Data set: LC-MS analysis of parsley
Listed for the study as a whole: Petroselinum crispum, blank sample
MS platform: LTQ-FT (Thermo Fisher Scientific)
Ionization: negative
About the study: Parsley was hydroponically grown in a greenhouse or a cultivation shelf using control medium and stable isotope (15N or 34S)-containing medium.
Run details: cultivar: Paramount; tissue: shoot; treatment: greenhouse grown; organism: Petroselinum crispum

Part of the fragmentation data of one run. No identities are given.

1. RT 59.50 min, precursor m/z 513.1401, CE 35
163.060/0.44
187.103/0.02
211.120/0.08
306.156/0.03
325.220/0.04
349.202/1.00
367.111/0.07
409.256/0.04
469.210/0.33
495.328/0.02

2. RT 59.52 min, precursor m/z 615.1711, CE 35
307.154/0.11
325.202/0.07
349.283/0.05
427.206/0.20
451.213/0.08
469.223/0.31
471.134/1.00
509.261/0.05
513.199/0.18
553.162/0.11

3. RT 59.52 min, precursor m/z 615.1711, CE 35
308.186/0.09
427.276/0.07
428.308/0.21
452.100/0.07
469.187/0.11
470.164/0.36
471.325/0.40
472.261/1.00
514.205/0.15
554.114/0.16

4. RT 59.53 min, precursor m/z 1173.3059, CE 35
1087.141/0.03
1129.216/1.00

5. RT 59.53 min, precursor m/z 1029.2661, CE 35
943.082/0.02
984.634/0.11
985.250/1.00

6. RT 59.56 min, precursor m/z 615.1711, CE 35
307.237/0.12
325.154/0.06
349.122/0.05
427.279/0.22
451.172/0.08
469.298/0.40
471.204/1.00
509.358/0.06
513.187/0.18
553.194/0.14

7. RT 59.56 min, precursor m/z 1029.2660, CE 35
291.262/0.03
325.161/0.02
985.107/1.00

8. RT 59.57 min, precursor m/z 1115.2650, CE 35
1027.492/0.22
1028.238/1.00
1030.004/0.03
1071.785/0.24

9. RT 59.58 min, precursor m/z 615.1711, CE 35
307.149/0.10
427.312/0.11
428.227/0.24
469.102/0.20
470.184/0.45
471.176/0.29
472.196/1.00
510.208/0.12
514.180/0.29
554.117/0.17

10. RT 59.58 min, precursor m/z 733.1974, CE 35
545.146/0.24
605.016/0.18
641.154/0.20
643.248/0.42
647.119/0.33
687.101/0.44
688.843/1.00
689.500/0.39
714.201/0.18
715.428/0.60

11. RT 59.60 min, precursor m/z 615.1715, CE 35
307.182/0.13
325.075/0.06
349.245/0.07
427.201/0.23
451.096/0.07
469.097/0.40
471.260/1.00
509.211/0.08
513.130/0.17
553.175/0.10

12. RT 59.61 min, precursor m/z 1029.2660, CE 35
291.099/0.03
659.176/0.03
943.247/0.02
985.110/1.00

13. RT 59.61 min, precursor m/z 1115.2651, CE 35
986.226/0.03
1027.522/0.16
1028.162/1.00
1030.075/0.03
1071.442/0.08
1072.081/0.24

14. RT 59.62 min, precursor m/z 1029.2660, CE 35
659.958/0.03
853.328/0.02
985.315/0.15
986.235/1.00

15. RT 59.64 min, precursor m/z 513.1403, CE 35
163.072/0.44
211.120/0.05
306.049/0.02
325.156/0.04
349.154/1.00
367.144/0.20
469.220/0.26

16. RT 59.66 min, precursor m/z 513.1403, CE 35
163.004/0.45
211.104/0.05
325.197/0.03
349.133/1.00
367.178/0.30
469.160/0.32

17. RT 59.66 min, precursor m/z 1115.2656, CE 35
985.939/0.03
1027.628/0.43
1028.230/1.00
1029.931/0.05
1071.299/0.03
1072.008/0.30

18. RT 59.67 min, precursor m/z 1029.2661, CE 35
291.134/0.04
292.123/0.02
660.099/0.02
703.886/0.03
822.185/0.02
944.307/0.03
985.591/0.25
986.261/1.00

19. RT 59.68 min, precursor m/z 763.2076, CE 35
617.271/0.08
719.111/1.00

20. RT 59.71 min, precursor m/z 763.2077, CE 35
617.120/0.11
719.048/1.00
740.613/0.02

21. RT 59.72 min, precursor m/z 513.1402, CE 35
163.059/0.58
164.151/0.29
211.179/0.11
349.126/0.57
350.166/1.00
367.056/0.26
368.256/0.61
469.253/0.06
470.147/0.40
492.260/0.04

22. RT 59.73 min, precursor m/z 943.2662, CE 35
325.136/0.10
327.156/0.10
453.170/0.10
471.151/0.10
617.142/0.16
635.126/0.10
778.611/0.08
779.232/1.00
899.201/0.12
925.218/0.07

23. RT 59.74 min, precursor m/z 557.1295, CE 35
471.153/0.02
513.103/1.00

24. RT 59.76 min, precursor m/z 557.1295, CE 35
513.184/1.00
514.258/0.22
535.071/0.03

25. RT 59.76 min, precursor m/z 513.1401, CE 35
162.969/0.68
164.098/0.22
211.119/0.03
325.173/0.02
349.155/1.00
350.194/0.74
367.095/0.51
368.145/0.38
469.164/0.19
470.252/0.33

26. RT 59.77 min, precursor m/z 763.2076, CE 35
617.238/0.11
719.080/1.00
740.829/0.02

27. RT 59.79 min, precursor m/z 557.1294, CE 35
513.172/1.00

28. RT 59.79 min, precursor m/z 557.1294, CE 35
471.186/0.02
513.126/1.00
514.264/0.25

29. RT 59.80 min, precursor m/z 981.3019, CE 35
433.302/0.26
461.229/0.25
635.065/0.29
673.302/0.52
784.928/0.90
894.648/1.00
920.522/0.53
931.509/0.45
937.300/0.71
945.024/0.62

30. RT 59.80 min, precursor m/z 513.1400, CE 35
162.937/0.71
164.041/0.26
211.207/0.02
349.165/0.97
350.114/1.00
367.096/0.50
368.198/0.52
469.021/0.11
470.242/0.40
492.137/0.04
